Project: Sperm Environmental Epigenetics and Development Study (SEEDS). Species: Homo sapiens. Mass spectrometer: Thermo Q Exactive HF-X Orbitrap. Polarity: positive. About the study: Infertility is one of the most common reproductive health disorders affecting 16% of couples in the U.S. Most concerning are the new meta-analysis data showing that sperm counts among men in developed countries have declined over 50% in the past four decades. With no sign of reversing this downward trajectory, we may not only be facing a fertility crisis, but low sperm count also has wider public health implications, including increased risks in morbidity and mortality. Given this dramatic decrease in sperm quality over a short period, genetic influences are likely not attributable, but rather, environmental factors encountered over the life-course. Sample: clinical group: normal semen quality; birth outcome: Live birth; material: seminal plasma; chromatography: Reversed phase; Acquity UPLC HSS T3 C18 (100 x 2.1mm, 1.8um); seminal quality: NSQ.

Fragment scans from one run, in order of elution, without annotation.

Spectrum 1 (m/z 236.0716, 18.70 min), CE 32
peaks <- data.frame(mz = c(51.9402, 83.9297, 105.0337, 106.9437, 106.9631, 107.9616, 108.9598, 125.9718, 127.9680, 130.9437, 174.0060, 175.9971, 176.0224, 189.9570, 194.0000, 207.9687, 208.0470, 221.9548),
  intensity = c(20, 18, 12, 14, 19, 100, 20, 33, 17, 16, 75, 19, 43, 10, 11, 12, 16, 14))

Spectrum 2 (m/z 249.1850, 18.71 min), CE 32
peaks <- data.frame(mz = c(96.9382, 115.0753, 116.9854, 145.9679, 146.9751, 147.9913, 163.0396, 189.0067, 193.9957, 209.8770, 217.0131, 220.9454, 227.9504, 233.1536, 235.0190, 236.9573, 241.8594, 249.1864),
  intensity = c(3, 2, 1, 1, 4, 3, 1, 4, 2, 1, 1, 1, 4, 8, 1, 2, 1, 100))

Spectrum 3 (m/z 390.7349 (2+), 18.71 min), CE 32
peaks <- data.frame(mz = c(57.0700, 81.0699, 84.9373, 95.0856, 144.9962, 149.0234, 163.0059, 167.0350, 226.9384, 270.6127, 282.9351, 300.9476, 360.1851, 361.1839, 376.9220, 496.1746, 497.1759, 498.1801),
  intensity = c(12, 21, 13, 14, 21, 100, 13, 15, 12, 21, 65, 61, 19, 33, 59, 26, 90, 18))

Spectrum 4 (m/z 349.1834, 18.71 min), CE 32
peaks <- data.frame(mz = c(80.9476, 84.9371, 139.0156, 196.9753, 200.8797, 216.8748, 218.8876, 219.8885, 232.9056, 272.9810, 284.9325, 302.9463, 303.9555, 320.9608, 338.9728, 349.1828),
  intensity = c(1, 1, 2, 1, 6, 5, 6, 1, 1, 6, 2, 7, 1, 8, 1, 100))

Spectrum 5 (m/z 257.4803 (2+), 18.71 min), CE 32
peaks <- data.frame(mz = c(80.9477, 125.0266, 180.9617, 182.9405, 194.9771, 196.9565, 202.8863, 203.8821, 210.9721, 214.9666, 216.8861, 217.8829, 218.8804, 219.8827, 220.8851, 224.9865, 227.4509, 242.9989),
  intensity = c(14, 38, 67, 15, 39, 73, 45, 15, 100, 14, 15, 30, 34, 23, 13, 35, 19, 21))

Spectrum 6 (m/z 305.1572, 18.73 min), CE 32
peaks <- data.frame(mz = c(51.9403, 67.9350, 84.9379, 201.8656, 202.8734, 203.8797, 216.8906, 217.8558, 218.8682, 219.8753, 220.8840, 221.8839, 230.8667, 232.8828, 234.8995, 242.9049, 290.9629, 305.1579),
  intensity = c(11, 19, 6, 22, 52, 16, 8, 5, 56, 21, 77, 7, 5, 5, 13, 10, 21, 100))

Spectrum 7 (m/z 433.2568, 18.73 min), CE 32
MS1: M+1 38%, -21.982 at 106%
peaks <- data.frame(mz = c(71.0851, 80.9476, 86.0953, 158.9660, 184.0757, 201.8647, 202.8768, 302.7815, 310.9314, 313.2834, 378.8628, 404.9227, 433.2585),
  intensity = c(2, 2, 2, 2, 5, 2, 2, 3, 2, 2, 2, 4, 100))

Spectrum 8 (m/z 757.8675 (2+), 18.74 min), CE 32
peaks <- data.frame(mz = c(124.9997, 146.9814, 184.0735, 405.8712, 435.9211, 439.9152, 453.9342, 574.4899, 584.8985, 594.8959, 596.8970, 598.8902, 599.8931, 612.8991, 698.4910, 743.8671, 757.8671, 916.8470),
  intensity = c(5, 5, 100, 3, 3, 6, 2, 2, 3, 4, 4, 18, 4, 8, 2, 3, 13, 6))

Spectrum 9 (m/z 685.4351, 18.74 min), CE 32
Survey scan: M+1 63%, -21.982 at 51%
peaks <- data.frame(mz = c(56.0623, 74.9032, 126.0549, 144.0646, 184.0722, 186.0751, 204.0871, 264.2679, 317.2099, 333.0194, 685.4302),
  intensity = c(1, 1, 2, 2, 2, 1, 2, 4, 9, 1, 100))

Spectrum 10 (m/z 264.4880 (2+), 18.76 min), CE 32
peaks <- data.frame(mz = c(74.9378, 96.9374, 128.9640, 146.9747, 209.8777, 218.4459, 220.4440, 220.9449, 227.4517, 227.9521, 229.4502, 234.4593, 234.9603, 236.4570, 236.9561, 241.8604, 243.4642, 289.9171),
  intensity = c(7, 9, 8, 19, 6, 8, 21, 7, 100, 34, 10, 45, 15, 42, 14, 7, 18, 14))

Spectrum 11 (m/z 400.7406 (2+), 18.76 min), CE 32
peaks <- data.frame(mz = c(57.0700, 71.0851, 93.0696, 95.0851, 183.0059, 213.9514, 215.9573, 216.9563, 259.1133, 260.1128, 271.9855, 278.0143, 302.7689, 311.2935, 356.3951, 365.4039, 475.1794, 603.5258),
  intensity = c(19, 15, 9, 18, 15, 14, 12, 40, 12, 20, 11, 8, 12, 100, 11, 19, 10, 16))

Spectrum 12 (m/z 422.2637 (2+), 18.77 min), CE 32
peaks <- data.frame(mz = c(80.9477, 86.0965, 115.3507, 125.0003, 163.0154, 171.9932, 184.0732, 190.0039, 302.7935, 340.1823, 365.1934, 366.1947, 478.3269, 479.3306, 504.3457, 505.3558, 506.3611, 530.3585),
  intensity = c(14, 98, 14, 16, 38, 14, 54, 30, 28, 34, 26, 44, 100, 22, 73, 22, 29, 43))

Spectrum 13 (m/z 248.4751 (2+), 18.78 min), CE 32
peaks <- data.frame(mz = c(128.9639, 131.0000, 146.9744, 147.9903, 159.0651, 186.0061, 188.0220, 189.0073, 217.0072, 220.4449, 227.4511, 227.9517, 229.4511, 233.1517, 234.0294, 236.4568, 236.9572, 289.9163),
  intensity = c(16, 15, 36, 25, 43, 23, 51, 25, 18, 31, 100, 32, 28, 24, 27, 34, 18, 20))

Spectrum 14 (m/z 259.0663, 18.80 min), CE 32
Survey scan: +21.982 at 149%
peaks <- data.frame(mz = c(51.9405, 67.9352, 102.9483, 167.0191, 183.0163, 185.0292, 197.0294, 201.0266, 201.8652, 203.8807, 213.0298, 215.0403, 218.8684, 219.8765, 220.8836, 227.0468, 231.0366, 245.0506),
  intensity = c(5, 6, 4, 13, 6, 27, 13, 7, 9, 6, 5, 97, 24, 19, 6, 7, 6, 100))

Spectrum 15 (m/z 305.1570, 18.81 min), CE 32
peaks <- data.frame(mz = c(51.9403, 67.9350, 84.9376, 201.8657, 202.8734, 203.8795, 216.8898, 217.8558, 218.8681, 219.8751, 220.8840, 221.8847, 230.8654, 232.8826, 234.8995, 242.9050, 290.9629, 305.1579),
  intensity = c(11, 18, 6, 21, 51, 15, 8, 5, 60, 23, 79, 8, 6, 5, 12, 10, 21, 100))

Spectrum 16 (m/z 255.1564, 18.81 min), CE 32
peaks <- data.frame(mz = c(76.9329, 80.9480, 84.9588, 87.0807, 98.9842, 105.0330, 186.9367, 194.8737, 196.9565, 208.9748, 209.0144, 212.8803, 215.8883, 216.8927, 223.0933, 230.8945, 241.0436, 255.1592),
  intensity = c(26, 17, 9, 59, 12, 9, 9, 9, 18, 8, 9, 34, 8, 11, 11, 13, 11, 100))

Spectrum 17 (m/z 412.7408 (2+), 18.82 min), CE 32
peaks <- data.frame(mz = c(65.9367, 86.0967, 91.0540, 100.1119, 103.3101, 105.0333, 171.0058, 189.0165, 249.2172, 301.1401, 302.7841, 319.1944, 327.2035, 337.2042, 506.3607),
  intensity = c(7, 18, 20, 24, 9, 17, 21, 23, 8, 100, 11, 27, 14, 9, 16))

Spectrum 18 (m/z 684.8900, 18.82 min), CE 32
peaks <- data.frame(mz = c(126.0545, 138.0553, 144.0645, 149.9738, 168.0658, 186.0764, 204.0857, 264.2682, 279.0028, 317.2112),
  intensity = c(36, 94, 36, 28, 30, 39, 37, 100, 37, 44))

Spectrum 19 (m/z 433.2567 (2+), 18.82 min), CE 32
peaks <- data.frame(mz = c(73.1200, 80.9480, 86.0959, 90.9771, 104.8927, 158.9650, 184.0751, 202.8739, 222.7303, 234.9057, 292.9246, 310.9346, 321.8145, 359.1649, 404.9206, 423.7807),
  intensity = c(28, 46, 31, 59, 21, 26, 100, 31, 22, 26, 35, 31, 30, 26, 82, 38))

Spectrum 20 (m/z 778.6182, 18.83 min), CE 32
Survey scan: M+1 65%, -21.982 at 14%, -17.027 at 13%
peaks <- data.frame(mz = c(184.0717, 185.0418, 203.0535, 598.5564, 616.5580, 778.6170),
  intensity = c(1, 1, 1, 1, 1, 100))

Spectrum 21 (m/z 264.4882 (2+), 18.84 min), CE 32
peaks <- data.frame(mz = c(74.9379, 96.9376, 128.9639, 146.9749, 209.8772, 218.4467, 220.4441, 220.9447, 227.4517, 227.9523, 229.4500, 234.4594, 234.9598, 236.4571, 236.9566, 241.8599, 243.4657, 289.9179),
  intensity = c(8, 9, 9, 17, 7, 7, 21, 7, 100, 33, 10, 43, 13, 41, 13, 7, 18, 14))

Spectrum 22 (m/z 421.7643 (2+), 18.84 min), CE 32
peaks <- data.frame(mz = c(86.0962, 95.0861, 125.0008, 163.0154, 170.9972, 184.0751, 189.0062, 190.0055, 225.0434, 335.1654, 336.1676, 337.1711, 338.1641, 447.2864, 478.3210, 502.3270, 506.3600, 507.3669),
  intensity = c(51, 7, 14, 24, 8, 20, 15, 11, 7, 18, 10, 15, 38, 8, 7, 12, 100, 21))

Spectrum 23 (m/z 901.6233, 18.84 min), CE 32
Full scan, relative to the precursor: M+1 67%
peaks <- data.frame(mz = c(67.0545, 81.0702, 83.0854, 95.0857, 185.0429, 203.0518, 365.1066, 483.3351, 577.5211, 599.5027, 603.5367, 604.5410, 739.5701, 901.6237),
  intensity = c(1, 2, 1, 2, 1, 1, 1, 1, 1, 2, 3, 1, 36, 100))

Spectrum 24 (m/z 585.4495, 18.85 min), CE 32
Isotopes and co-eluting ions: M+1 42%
peaks <- data.frame(mz = c(56.8983, 279.2627, 552.4484, 585.4502),
  intensity = c(4, 5, 11, 100))

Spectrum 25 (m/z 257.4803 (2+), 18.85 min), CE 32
peaks <- data.frame(mz = c(67.9349, 80.9477, 125.0268, 166.9447, 180.9613, 194.9780, 196.9564, 199.8709, 202.8854, 203.8807, 210.9728, 217.8838, 218.8797, 219.8819, 224.9887, 227.4540, 228.9801, 242.9962),
  intensity = c(15, 17, 41, 15, 78, 44, 75, 19, 55, 17, 100, 38, 42, 15, 37, 28, 18, 20))

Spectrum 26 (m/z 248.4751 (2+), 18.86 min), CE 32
peaks <- data.frame(mz = c(96.9381, 99.0448, 146.9737, 147.9904, 159.0652, 186.0059, 188.0218, 189.0084, 201.8666, 217.0138, 220.0379, 220.4434, 227.4513, 227.9510, 233.1535, 234.0320, 236.4558, 289.9183),
  intensity = c(16, 16, 39, 28, 50, 29, 64, 34, 13, 13, 14, 52, 100, 38, 22, 42, 44, 21))

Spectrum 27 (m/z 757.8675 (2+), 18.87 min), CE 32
peaks <- data.frame(mz = c(184.0735, 264.2684, 265.2719, 405.8744, 439.9120, 453.9312, 559.5663, 577.5726, 584.8986, 594.9032, 596.8987, 598.8915, 599.8946, 612.9008, 739.6272, 757.8624, 916.8491, 917.8385),
  intensity = c(100, 40, 25, 8, 12, 6, 6, 12, 8, 12, 12, 42, 12, 16, 15, 28, 13, 6))

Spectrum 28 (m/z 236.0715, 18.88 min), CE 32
peaks <- data.frame(mz = c(51.9403, 83.9297, 104.9486, 105.0339, 106.9440, 106.9636, 107.9618, 108.9592, 125.9718, 127.9679, 130.9437, 174.0061, 175.9984, 176.0233, 190.0378, 207.9674, 208.0461, 221.9543),
  intensity = c(17, 12, 11, 15, 15, 20, 100, 39, 40, 15, 15, 80, 23, 38, 11, 14, 12, 16))

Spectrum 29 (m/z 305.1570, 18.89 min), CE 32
peaks <- data.frame(mz = c(51.9403, 67.9350, 84.9378, 201.8662, 202.8734, 203.8802, 216.8905, 217.8578, 218.8682, 219.8745, 220.8841, 221.8854, 230.8666, 232.8830, 234.8994, 242.9055, 290.9624, 305.1583),
  intensity = c(11, 19, 6, 20, 54, 16, 9, 6, 59, 22, 85, 8, 7, 5, 14, 11, 23, 100))

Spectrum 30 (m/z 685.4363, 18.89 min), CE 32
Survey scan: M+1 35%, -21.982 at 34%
peaks <- data.frame(mz = c(102.9456, 184.0731, 317.2100, 670.4086, 685.4339),
  intensity = c(1, 1, 3, 1, 100))

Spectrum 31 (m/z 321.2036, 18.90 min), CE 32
peaks <- data.frame(mz = c(70.9423, 72.9376, 84.9381, 186.8631, 188.8784, 202.8857, 203.8723, 204.8721, 205.8793, 206.8890, 218.8903, 220.8728, 221.8833, 222.8833, 250.8803, 288.9315, 306.9410, 321.2081),
  intensity = c(17, 20, 19, 13, 46, 14, 16, 69, 15, 94, 17, 30, 20, 69, 13, 19, 100, 91))

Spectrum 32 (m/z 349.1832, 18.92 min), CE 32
peaks <- data.frame(mz = c(64.9772, 80.9477, 82.9447, 139.0158, 199.8733, 200.8795, 214.8945, 215.0226, 216.8730, 218.8911, 250.9543, 268.9906, 272.9822, 302.9475, 320.9590, 349.1832),
  intensity = c(1, 1, 1, 2, 1, 6, 1, 1, 5, 5, 1, 1, 7, 7, 9, 100))

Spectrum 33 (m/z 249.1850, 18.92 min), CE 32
peaks <- data.frame(mz = c(57.9354, 96.9375, 114.9476, 115.0758, 116.9845, 146.9747, 147.9910, 162.9910, 189.0040, 193.9956, 203.8803, 209.8762, 217.0054, 227.9518, 233.1537, 235.0078, 236.9605, 249.1858),
  intensity = c(1, 2, 1, 1, 1, 4, 3, 1, 4, 1, 1, 1, 1, 3, 8, 1, 1, 100))

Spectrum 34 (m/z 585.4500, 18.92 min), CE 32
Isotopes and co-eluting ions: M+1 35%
peaks <- data.frame(mz = c(51.9308, 65.0457, 65.0526, 112.1415, 149.1579, 217.0833, 439.9212, 529.3854, 552.4469, 567.4358, 585.4498),
  intensity = c(1, 4, 3, 2, 2, 3, 2, 3, 2, 2, 100))

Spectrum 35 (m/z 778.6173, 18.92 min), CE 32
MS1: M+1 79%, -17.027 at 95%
peaks <- data.frame(mz = c(86.5070, 184.0750, 778.6177),
  intensity = c(3, 4, 100))

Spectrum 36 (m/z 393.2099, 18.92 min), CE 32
peaks <- data.frame(mz = c(80.9478, 215.7525, 266.9825, 336.3609, 349.4047, 353.1820, 353.6783, 393.2069),
  intensity = c(2, 2, 2, 1, 2, 2, 2, 100))

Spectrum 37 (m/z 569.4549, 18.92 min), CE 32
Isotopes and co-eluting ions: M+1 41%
peaks <- data.frame(mz = c(182.8239, 197.8190),
  intensity = c(95, 100))

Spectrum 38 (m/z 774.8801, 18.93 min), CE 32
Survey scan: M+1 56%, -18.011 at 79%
peaks <- data.frame(mz = c(86.0965, 120.9665, 125.0001, 164.0084, 184.0735, 731.4928),
  intensity = c(10, 8, 7, 9, 100, 3))

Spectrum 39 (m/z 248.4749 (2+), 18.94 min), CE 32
peaks <- data.frame(mz = c(96.9382, 115.0763, 128.9636, 146.9745, 147.9910, 159.0651, 188.0220, 189.0071, 220.4434, 220.9466, 227.4507, 227.9520, 229.4503, 233.1546, 234.0296, 234.4591, 236.4574, 289.9177),
  intensity = c(16, 16, 19, 40, 33, 43, 62, 24, 59, 17, 100, 39, 25, 20, 32, 21, 50, 28))

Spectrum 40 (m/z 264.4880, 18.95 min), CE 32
peaks <- data.frame(mz = c(57.9354, 74.9378, 96.9377, 114.9486, 128.9644, 146.9745, 203.8817, 208.8841, 209.8758, 210.8805, 218.8677, 220.9456, 226.9550, 227.9525, 229.9528, 234.9611, 236.9566, 241.8611),
  intensity = c(17, 20, 49, 17, 23, 71, 22, 14, 26, 19, 16, 25, 17, 100, 14, 31, 34, 17))

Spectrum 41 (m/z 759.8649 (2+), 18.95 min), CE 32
peaks <- data.frame(mz = c(125.0000, 184.0736, 185.0761, 198.9443, 216.9536, 224.9592, 242.9702, 254.9699, 279.2715, 340.1815, 439.9155, 463.1898, 495.2151, 596.9006, 598.8913, 599.8928, 636.4541, 757.8635),
  intensity = c(5, 100, 3, 4, 4, 4, 7, 7, 3, 13, 6, 6, 14, 3, 19, 5, 9, 5))

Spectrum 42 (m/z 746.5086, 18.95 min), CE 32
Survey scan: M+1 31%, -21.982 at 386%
peaks <- data.frame(mz = c(86.0964, 124.9378, 125.0000, 142.9479, 167.9798, 182.9804, 184.0735, 185.0766, 185.9903, 186.0777, 226.0213, 703.4559, 746.5072),
  intensity = c(9, 28, 7, 6, 40, 4, 100, 17, 11, 2, 6, 3, 49))

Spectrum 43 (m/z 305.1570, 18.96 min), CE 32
peaks <- data.frame(mz = c(51.9403, 67.9350, 84.9377, 102.9487, 201.8656, 202.8735, 203.8797, 216.8905, 217.8580, 218.8681, 219.8750, 220.8840, 221.8844, 230.8670, 234.8998, 242.9044, 290.9625, 305.1581),
  intensity = c(12, 19, 6, 5, 22, 52, 18, 8, 6, 62, 23, 79, 8, 6, 13, 11, 24, 100))

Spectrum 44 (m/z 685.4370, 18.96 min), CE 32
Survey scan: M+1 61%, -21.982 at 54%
peaks <- data.frame(mz = c(184.0733, 266.2838, 317.2083, 345.3128, 685.4351),
  intensity = c(1, 4, 2, 1, 100))

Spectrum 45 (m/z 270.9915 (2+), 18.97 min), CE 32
peaks <- data.frame(mz = c(108.9419, 110.9570, 122.9578, 196.9020, 198.8833, 199.8725, 200.8966, 201.8898, 202.8917, 214.9128, 216.8811, 217.8861, 218.8894, 224.9485, 234.4603, 238.9634, 242.9599, 256.9807),
  intensity = c(23, 75, 17, 18, 29, 18, 62, 23, 22, 80, 45, 30, 100, 84, 23, 37, 58, 18))

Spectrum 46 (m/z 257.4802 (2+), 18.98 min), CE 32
peaks <- data.frame(mz = c(67.9348, 125.0268, 146.9743, 180.9617, 182.9392, 194.9774, 196.9570, 202.8869, 203.8824, 210.9726, 214.9671, 216.8791, 217.8775, 218.8828, 219.8810, 224.9886, 227.4523, 242.9979),
  intensity = c(15, 41, 13, 95, 13, 37, 74, 49, 14, 100, 13, 12, 22, 41, 19, 35, 12, 24))

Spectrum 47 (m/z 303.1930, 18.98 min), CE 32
peaks <- data.frame(mz = c(185.8779, 199.8736, 200.8779, 201.8847, 216.8733, 217.8812, 218.8901, 226.8797, 230.8748, 232.8949, 244.8902, 256.8964, 257.8421, 260.8842, 274.9063, 275.8503, 288.9700, 303.1887),
  intensity = c(18, 23, 65, 18, 79, 28, 100, 19, 19, 26, 58, 33, 26, 19, 86, 37, 21, 63))

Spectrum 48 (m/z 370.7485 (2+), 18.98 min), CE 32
peaks <- data.frame(mz = c(202.8735, 218.8679, 220.8839, 286.9303, 292.9227, 304.9420, 310.9319, 311.2949, 322.9520, 324.9498, 328.9484, 335.3913, 336.9689, 342.3983, 342.8822, 342.9633, 349.4085, 433.1992),
  intensity = c(62, 29, 28, 17, 21, 94, 50, 50, 100, 25, 15, 16, 12, 13, 19, 9, 10, 11))

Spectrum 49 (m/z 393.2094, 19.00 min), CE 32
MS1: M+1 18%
peaks <- data.frame(mz = c(84.0818, 90.9754, 149.0608, 295.3181, 302.8132, 349.4077, 353.1764, 353.6744, 393.2062),
  intensity = c(1, 1, 2, 5, 2, 2, 4, 2, 100))

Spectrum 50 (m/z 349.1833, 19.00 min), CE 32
peaks <- data.frame(mz = c(62.8835, 65.9402, 131.9021, 139.0157, 199.8703, 200.8790, 214.8962, 216.8740, 218.8902, 228.8736, 232.9032, 272.9832, 302.9468, 320.9616, 334.9750, 338.9637, 349.1828),
  intensity = c(1, 1, 1, 2, 1, 7, 1, 5, 6, 1, 1, 6, 8, 9, 1, 1, 100))

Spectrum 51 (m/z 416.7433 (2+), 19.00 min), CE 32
peaks <- data.frame(mz = c(67.0547, 79.0541, 81.0700, 91.0543, 93.0700, 95.0856, 109.1007, 121.1004, 216.9582, 221.9804, 228.9424, 229.9388, 294.3158, 383.1647, 384.1656, 392.2881, 519.1657, 520.1630),
  intensity = c(19, 18, 24, 100, 20, 25, 21, 19, 18, 19, 21, 18, 37, 27, 30, 27, 31, 35))

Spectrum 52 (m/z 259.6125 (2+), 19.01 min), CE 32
peaks <- data.frame(mz = c(51.9404, 67.9350, 125.0269, 167.0201, 185.0300, 197.0302, 199.9559, 201.0258, 201.8646, 203.8799, 215.0404, 216.0415, 218.8680, 219.8759, 220.8837, 227.0540, 245.0507, 246.0518),
  intensity = c(5, 10, 6, 7, 17, 17, 7, 6, 25, 9, 84, 13, 21, 62, 6, 9, 100, 14))

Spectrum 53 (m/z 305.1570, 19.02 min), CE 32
peaks <- data.frame(mz = c(51.9404, 67.9351, 84.9379, 102.9488, 201.8661, 202.8734, 203.8803, 216.8901, 217.8564, 218.8683, 219.8751, 220.8841, 221.8843, 230.8671, 234.9000, 242.9048, 290.9620, 305.1581),
  intensity = c(11, 20, 6, 5, 22, 50, 17, 9, 5, 62, 23, 82, 9, 7, 12, 13, 24, 100))

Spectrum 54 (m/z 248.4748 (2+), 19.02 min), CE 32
peaks <- data.frame(mz = c(99.0444, 146.9737, 147.9918, 159.0659, 186.0078, 188.0223, 189.0081, 216.0221, 220.4455, 220.9440, 227.4516, 227.9540, 229.4501, 233.1549, 234.0285, 235.0132, 236.4562, 289.9213),
  intensity = c(21, 39, 32, 43, 24, 64, 29, 16, 32, 16, 100, 35, 18, 18, 31, 14, 36, 20))

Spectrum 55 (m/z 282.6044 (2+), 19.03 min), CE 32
peaks <- data.frame(mz = c(59.9304, 64.9775, 89.0596, 153.9838, 154.9457, 181.9257, 192.9180, 195.8762, 211.8773, 213.8894, 228.9410, 229.9415, 235.9241, 250.1788, 267.8715, 267.9633, 268.9739, 306.9865),
  intensity = c(38, 14, 23, 17, 20, 26, 19, 19, 43, 20, 32, 22, 15, 22, 29, 100, 19, 16))

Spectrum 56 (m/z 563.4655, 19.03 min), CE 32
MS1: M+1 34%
peaks <- data.frame(mz = c(57.0704, 69.0701, 71.0859, 83.0861, 97.1017, 109.1010, 140.8559, 563.4679),
  intensity = c(2, 1, 1, 2, 1, 1, 1, 100))

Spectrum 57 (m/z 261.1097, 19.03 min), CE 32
peaks <- data.frame(mz = c(51.9402, 67.9350, 84.9377, 102.9481, 133.9746, 201.8657, 202.8679, 203.8799, 217.0371, 218.8692, 219.8752, 220.8802, 247.0536),
  intensity = c(17, 24, 22, 19, 19, 13, 36, 12, 21, 27, 31, 100, 33))

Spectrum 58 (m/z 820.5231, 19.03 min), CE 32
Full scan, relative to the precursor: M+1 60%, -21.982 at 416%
peaks <- data.frame(mz = c(86.0964, 124.9377, 125.0002, 142.9487, 157.0839, 167.9800, 182.9785, 184.0736, 185.0779, 185.9910, 226.0204, 373.2148, 636.5759, 685.4328, 686.4391, 760.5595, 777.4752, 820.5244),
  intensity = c(10, 53, 5, 9, 18, 82, 11, 70, 6, 17, 12, 6, 5, 14, 16, 4, 9, 100))

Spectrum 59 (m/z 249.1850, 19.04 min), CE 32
peaks <- data.frame(mz = c(96.9376, 115.0748, 128.9653, 131.0004, 146.9742, 147.9908, 189.0072, 193.9951, 203.8816, 209.8767, 217.0130, 218.8695, 220.9463, 227.9524, 233.1531, 235.0130, 236.9551, 249.1862),
  intensity = c(3, 2, 1, 2, 4, 3, 3, 1, 2, 2, 1, 1, 1, 4, 9, 2, 1, 100))

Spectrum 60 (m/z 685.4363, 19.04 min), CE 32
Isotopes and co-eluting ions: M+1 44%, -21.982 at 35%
peaks <- data.frame(mz = c(670.4083, 685.4360),
  intensity = c(1, 100))

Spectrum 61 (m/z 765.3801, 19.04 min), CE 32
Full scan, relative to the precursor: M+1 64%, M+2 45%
peaks <- data.frame(mz = c(102.0915, 319.9937, 364.0394, 420.0990, 460.1294, 496.1324, 536.1613, 552.1934, 592.2255, 607.2503, 608.2565, 632.2575, 648.2860, 663.3105, 664.3190, 696.3098, 719.3741, 765.3792),
  intensity = c(4, 7, 4, 23, 4, 4, 7, 35, 32, 5, 26, 6, 24, 6, 100, 7, 4, 21))

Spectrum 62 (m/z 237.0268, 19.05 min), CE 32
peaks <- data.frame(mz = c(71.0491, 73.0469, 93.9345, 94.9436, 106.9436, 108.9593, 120.9601, 122.9743, 126.9680, 148.9716, 150.9900, 177.0038, 191.0191, 205.0002, 207.0662, 209.0341, 222.9530, 223.0638),
  intensity = c(21, 9, 9, 11, 48, 100, 11, 10, 9, 12, 13, 9, 17, 9, 10, 10, 21, 50))

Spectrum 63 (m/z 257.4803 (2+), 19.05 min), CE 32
peaks <- data.frame(mz = c(51.9404, 67.9349, 125.0266, 140.0688, 166.9471, 180.9612, 182.9409, 194.9770, 196.9567, 202.8872, 203.8836, 210.9721, 217.8839, 218.8844, 219.8820, 224.9902, 227.4518, 243.0005),
  intensity = c(14, 12, 35, 18, 16, 80, 13, 43, 66, 41, 13, 100, 25, 33, 21, 28, 14, 17))

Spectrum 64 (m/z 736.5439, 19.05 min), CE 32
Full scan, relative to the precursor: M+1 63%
peaks <- data.frame(mz = c(74.0965, 184.0734, 495.2641),
  intensity = c(100, 2, 2))

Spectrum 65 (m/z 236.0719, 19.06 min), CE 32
peaks <- data.frame(mz = c(51.9402, 83.9299, 105.0335, 106.9436, 106.9637, 107.9617, 108.9595, 125.9717, 127.9674, 130.9429, 174.0061, 175.9978, 176.0227, 189.9561, 193.9964, 207.9677, 208.0468, 221.9596),
  intensity = c(16, 15, 13, 10, 21, 100, 29, 36, 11, 15, 78, 25, 37, 14, 12, 18, 13, 19))

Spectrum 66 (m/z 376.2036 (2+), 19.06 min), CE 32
peaks <- data.frame(mz = c(57.0701, 86.0967, 90.9763, 158.9651, 262.0532, 278.0810, 278.9442, 296.9543, 320.8724, 339.4035, 348.4103, 352.6796, 353.1783, 355.4193, 357.4073, 376.2042, 403.2029, 459.2633),
  intensity = c(5, 4, 13, 5, 5, 7, 5, 6, 4, 8, 15, 100, 41, 6, 7, 8, 6, 7))

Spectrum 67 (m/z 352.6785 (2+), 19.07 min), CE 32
peaks <- data.frame(mz = c(57.0702, 147.1166, 191.1432, 203.8736, 230.0599, 246.0909, 262.0489, 271.1100, 278.0806, 291.0779, 305.9436, 323.9554, 324.6476, 325.1502, 344.6643, 352.6787, 403.2040, 459.2658),
  intensity = c(9, 5, 13, 6, 5, 7, 14, 6, 17, 5, 8, 9, 15, 5, 7, 100, 14, 19))

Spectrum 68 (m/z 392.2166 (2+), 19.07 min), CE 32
peaks <- data.frame(mz = c(57.0702, 147.1169, 148.1206, 262.0502, 270.2799, 278.0804, 279.0808, 324.6500, 344.6615, 352.6784, 353.1788, 353.6801, 359.6895, 360.6909, 377.7404, 378.2401, 403.2059, 459.2670),
  intensity = c(11, 9, 3, 5, 3, 6, 5, 5, 3, 100, 75, 4, 6, 3, 8, 3, 7, 9))

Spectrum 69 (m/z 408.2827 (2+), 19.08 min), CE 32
peaks <- data.frame(mz = c(57.0706, 86.0967, 147.1181, 184.0735, 256.0068, 352.6793, 353.1789, 353.6768, 354.1766, 359.6917, 360.1944, 360.6919, 391.8092, 398.7770, 399.2828, 399.7768, 401.3177, 459.2676),
  intensity = c(11, 10, 12, 56, 10, 100, 93, 9, 15, 24, 14, 11, 11, 27, 13, 13, 7, 9))

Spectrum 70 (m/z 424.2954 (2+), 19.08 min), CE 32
peaks <- data.frame(mz = c(86.0965, 124.9996, 184.0735, 256.0046, 259.0018, 264.2714, 286.1427, 293.1520, 293.6555, 294.1586, 300.1592, 398.7751, 399.2779, 399.7772, 408.7829, 415.2898, 415.7894, 552.3095),
  intensity = c(11, 6, 100, 5, 6, 5, 3, 22, 5, 14, 8, 19, 27, 40, 11, 3, 6, 6))

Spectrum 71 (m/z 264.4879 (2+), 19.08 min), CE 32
peaks <- data.frame(mz = c(96.9378, 128.9637, 146.9747, 218.4470, 218.9492, 220.4439, 220.9452, 226.9546, 227.4514, 227.9520, 229.4483, 234.4594, 234.9597, 236.4569, 236.9561, 241.8603, 243.4645, 289.9174),
  intensity = c(8, 8, 18, 8, 6, 22, 8, 6, 100, 34, 10, 46, 15, 45, 14, 6, 15, 16))

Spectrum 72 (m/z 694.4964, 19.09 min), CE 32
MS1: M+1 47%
peaks <- data.frame(mz = c(55.0269, 57.0701, 133.1240, 327.0781, 383.1409, 439.2038, 495.2662, 551.3312, 607.3887, 663.4516),
  intensity = c(4, 10, 4, 36, 55, 57, 100, 55, 58, 50))

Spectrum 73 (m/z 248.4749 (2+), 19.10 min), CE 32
peaks <- data.frame(mz = c(96.9380, 115.0765, 146.9755, 147.9908, 159.0653, 186.0070, 188.0232, 189.0025, 220.4437, 220.9463, 227.4517, 227.9533, 229.4489, 234.0285, 235.0159, 236.4570, 236.9579, 289.9200),
  intensity = c(27, 19, 39, 36, 50, 22, 54, 18, 55, 19, 100, 35, 30, 32, 20, 46, 20, 30))

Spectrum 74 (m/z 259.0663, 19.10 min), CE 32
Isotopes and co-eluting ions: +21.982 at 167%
peaks <- data.frame(mz = c(51.9404, 67.9349, 102.9479, 167.0196, 183.0133, 185.0292, 197.0299, 201.0250, 201.8651, 203.8804, 213.0282, 215.0403, 218.8688, 219.8758, 220.8790, 227.0477, 231.0382, 245.0510),
  intensity = c(4, 8, 4, 9, 4, 27, 15, 8, 10, 5, 5, 100, 27, 21, 9, 6, 6, 97))
